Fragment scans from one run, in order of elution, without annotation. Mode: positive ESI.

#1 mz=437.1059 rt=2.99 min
mz,intensity
108.0451,13
124.0844,20
156.0103,23
186.0342,13
204.0437,44
205.0472,8
213.1111,6
279.0898,61
280.0958,12
298.0638,18
307.0708,5
317.0381,11
333.1010,5
335.0476,50
336.0589,10
337.0470,5
353.0580,40
371.0681,100
372.0725,17
373.0723,6

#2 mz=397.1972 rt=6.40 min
mz,intensity
337.1769,100
338.1815,33
397.1992,67

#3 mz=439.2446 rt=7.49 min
mz,intensity
337.1782,100
338.1803,17
355.1891,8
439.2464,79

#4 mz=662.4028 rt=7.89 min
mz,intensity
549.3082,5
662.3999,100

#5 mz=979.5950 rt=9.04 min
mz,intensity
683.3606,4
979.5975,100

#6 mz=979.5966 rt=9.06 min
mz,intensity
337.2719,2
683.3505,2
699.3585,3
979.5969,100

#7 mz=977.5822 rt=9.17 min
mz,intensity
337.2764,2
683.3593,2
697.3372,4
977.5822,100

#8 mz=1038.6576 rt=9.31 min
mz,intensity
233.2266,5
250.2534,4
262.2520,51
263.2551,9
272.2566,5
280.2611,7
504.4783,11
505.4780,5
516.4778,40
517.4828,14
518.4852,6
534.4888,100
535.4900,37
536.4899,7
696.5371,11

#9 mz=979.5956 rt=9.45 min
mz,intensity
335.2586,2
337.2732,2
354.2726,1
683.3570,2
699.3527,3
979.5987,100

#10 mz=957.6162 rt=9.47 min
mz,intensity
261.2224,10
279.2311,27
335.2599,9
337.2737,100
338.2773,26
353.2677,46
354.2724,13
615.4991,40
616.4975,18
633.5096,8
741.5278,6
759.5454,4
777.5460,8
778.5590,9
953.5766,23
954.5796,22
955.5906,34

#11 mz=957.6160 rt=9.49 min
mz,intensity
243.2086,4
261.2204,11
279.2324,20
335.2590,10
337.2731,100
338.2752,23
339.2807,5
353.2692,52
354.2696,8
615.4959,42
616.5004,18
617.5043,5
633.5139,6
759.5334,5
777.5530,9
778.5477,6

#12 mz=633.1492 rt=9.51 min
mz,intensity
167.0518,3
223.0625,8
224.0638,3
225.0576,10
285.0098,5
287.0063,6
299.0573,6
300.0642,7
301.0610,7
302.0603,4
337.2698,4
353.2652,4
355.0708,8
356.0691,10
357.0711,19
358.0678,5
361.0266,3
431.0853,3
615.4951,3
633.1505,100

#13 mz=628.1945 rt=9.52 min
mz,intensity
167.0537,18
223.0647,64
224.0642,11
225.0442,30
227.0429,5
266.9997,5
281.0501,12
285.0093,29
286.0088,11
287.0065,6
299.0614,54
300.0603,14
301.0588,9
355.0675,100
356.0692,33
357.0713,28
358.0675,5
359.0286,22
360.0287,9
371.1034,18
372.1013,7
373.0944,9
429.0917,6
445.1230,5
625.0347,9

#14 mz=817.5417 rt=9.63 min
mz,intensity
184.0731,7
185.0769,1
186.0768,2
337.2705,1
521.3083,9
522.3137,3
537.3043,6
815.5438,1
817.5457,100

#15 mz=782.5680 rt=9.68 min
mz,intensity
86.0956,9
146.9807,82
164.9926,6
184.0724,98
185.0726,6
239.2374,5
467.2534,5
577.5185,22
578.5295,14
599.5008,51
600.5035,19
601.5132,8
723.4956,55
724.4970,30
725.4953,6
780.5555,4
782.5684,100

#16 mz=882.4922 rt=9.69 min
mz,intensity
282.2755,10
303.9808,7
305.9792,100
306.9814,17
307.9779,6
536.5038,38
537.5068,26
538.5117,5
554.5143,22
555.5201,17
577.5173,5
882.4951,47

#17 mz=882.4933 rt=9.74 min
mz,intensity
272.2580,5
282.2812,5
303.9855,7
305.9799,100
306.9806,19
536.5050,30
537.5071,24
538.5084,6
554.5132,19
555.5189,10
577.5181,4
880.4979,5
882.4916,50

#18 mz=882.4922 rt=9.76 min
mz,intensity
303.9858,6
305.9797,100
306.9806,16
536.5057,26
537.5081,18
538.5076,5
554.5128,16
555.5140,10
882.4929,42

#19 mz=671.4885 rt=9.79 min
mz,intensity
335.2176,14
336.2213,3
337.2746,3
391.2491,4
669.4694,2
671.4867,100

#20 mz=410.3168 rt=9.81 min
mz,intensity
109.1010,5
123.0799,4
135.1169,7
149.1311,4
150.0658,21
151.0744,100
152.0799,12
163.0747,6
165.0868,5
177.0914,5
189.0908,11
191.1064,38
203.1073,4
205.1198,6
206.1281,5

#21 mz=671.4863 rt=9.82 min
mz,intensity
335.2198,10
669.4694,8
671.4847,100

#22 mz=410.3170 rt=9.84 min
mz,intensity
81.0706,5
95.0860,7
107.0838,7
109.0993,8
121.1000,7
122.0729,4
123.0790,5
123.1169,4
147.1199,4
150.0659,18
151.0746,100
152.0777,11
163.0727,5
163.1490,9
189.0898,14
191.1052,32
192.1099,12
203.1049,5
205.1243,7
206.1272,4
217.1219,7

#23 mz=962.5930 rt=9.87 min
mz,intensity
681.3440,5
682.3507,2
683.3631,5
684.3680,1
799.5369,1
962.5905,100

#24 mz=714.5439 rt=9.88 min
mz,intensity
245.2265,4
250.2529,12
262.2527,100
263.2549,17
272.2560,8
280.2641,14
304.2637,10
504.4752,6
516.4783,29
517.4807,10
518.4942,6
534.4882,23
535.4938,10
696.5444,9
697.5439,5

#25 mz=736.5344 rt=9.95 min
mz,intensity
184.0725,15
185.0784,1
304.2623,1
306.2813,1
308.2975,1
482.3032,1
733.5215,1
734.5681,2
736.5334,100

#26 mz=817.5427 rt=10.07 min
mz,intensity
184.0723,14
521.3066,4
537.2994,4
817.5455,100

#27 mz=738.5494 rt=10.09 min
mz,intensity
184.0726,1
484.3279,1
738.5494,100

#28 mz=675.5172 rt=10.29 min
mz,intensity
95.0861,4
100.1112,11
107.0777,5
109.0992,5
149.1320,5
211.0499,6
277.2177,6
337.2732,9
359.2535,4
418.2627,6
431.2825,8
432.2757,4
532.3676,11
554.3785,4
572.3926,4
583.3930,20
584.4004,100
585.4042,24
586.4204,8
613.4753,6
614.4840,6
631.5094,6
654.4780,26
655.4886,21
672.4929,50
673.4985,22
675.5201,51

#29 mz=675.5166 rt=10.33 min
mz,intensity
337.2414,8
338.2401,3
393.2613,2
654.4732,2
672.4876,3
673.5046,14
675.5187,100

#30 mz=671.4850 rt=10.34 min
mz,intensity
109.1008,34
337.2393,70
339.2895,32
531.3704,49
543.3685,100
575.5027,41
653.4746,59
669.4644,35
671.4893,82

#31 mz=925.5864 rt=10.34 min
mz,intensity
146.9767,5
184.0722,77
305.9803,7
309.2793,6
600.4999,6
723.4869,9
724.5024,4
760.5860,28
761.5905,13
782.5678,19
783.5781,8
882.5049,4
922.0110,100
923.0234,37
924.0294,4
925.5898,76

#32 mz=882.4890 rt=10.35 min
mz,intensity
104.1053,5
305.9796,100
306.9823,18
307.9843,4
880.4972,5
882.4940,47

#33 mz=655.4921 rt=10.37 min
mz,intensity
135.1153,1
279.2261,2
319.2241,3
335.2620,1
337.2725,2
338.2684,1
339.2864,5
353.2683,2
375.2492,2
617.5178,1
653.4844,4
655.4916,100

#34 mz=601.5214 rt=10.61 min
mz,intensity
81.0686,4
95.0863,4
109.1003,12
121.1017,6
123.1175,6
135.1153,10
149.1301,4
161.1315,4
263.2354,9
265.2568,3
322.2797,4
545.4991,5
601.5222,100

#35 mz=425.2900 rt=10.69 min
mz,intensity
137.0953,8
149.0968,10
163.1105,10
164.0819,7
165.0900,100
166.0928,8
175.1121,4
177.0905,12
191.1057,14
205.1216,11
219.1367,6
233.1526,5

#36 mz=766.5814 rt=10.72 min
mz,intensity
184.0726,18
185.0782,7
337.2796,3
573.5377,2
590.5462,4
763.5889,3
766.5804,100

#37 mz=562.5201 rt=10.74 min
mz,intensity
95.0867,5
121.1000,9
135.1189,5
264.2684,25
265.2612,5
266.2810,4
282.2787,65
283.2820,15
284.2947,7
300.2902,11
302.3021,5
310.3088,13
526.5020,7
544.5087,100
545.5121,45
546.5182,8
562.5184,5

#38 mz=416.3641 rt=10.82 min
mz,intensity
122.0713,5
135.0789,5
149.0952,6
150.0663,46
151.0742,100
152.0788,12
163.0748,6
177.0907,11
191.1057,24
416.3650,33

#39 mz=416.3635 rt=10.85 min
mz,intensity
122.0719,5
123.0790,4
149.0951,6
150.0674,33
151.0742,100
152.0797,11
163.0738,7
177.0896,8
191.1057,23
416.3640,23

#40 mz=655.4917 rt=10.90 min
mz,intensity
317.2086,9
373.2346,4
655.4923,100

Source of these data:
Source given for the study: food metagenome
Acquired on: maXis
Extract: ethanol-water (19:1)
Food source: plant
Method: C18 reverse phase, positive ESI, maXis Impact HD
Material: donut wine
Dataset: GFOP - Food - Italy - Italy plate2
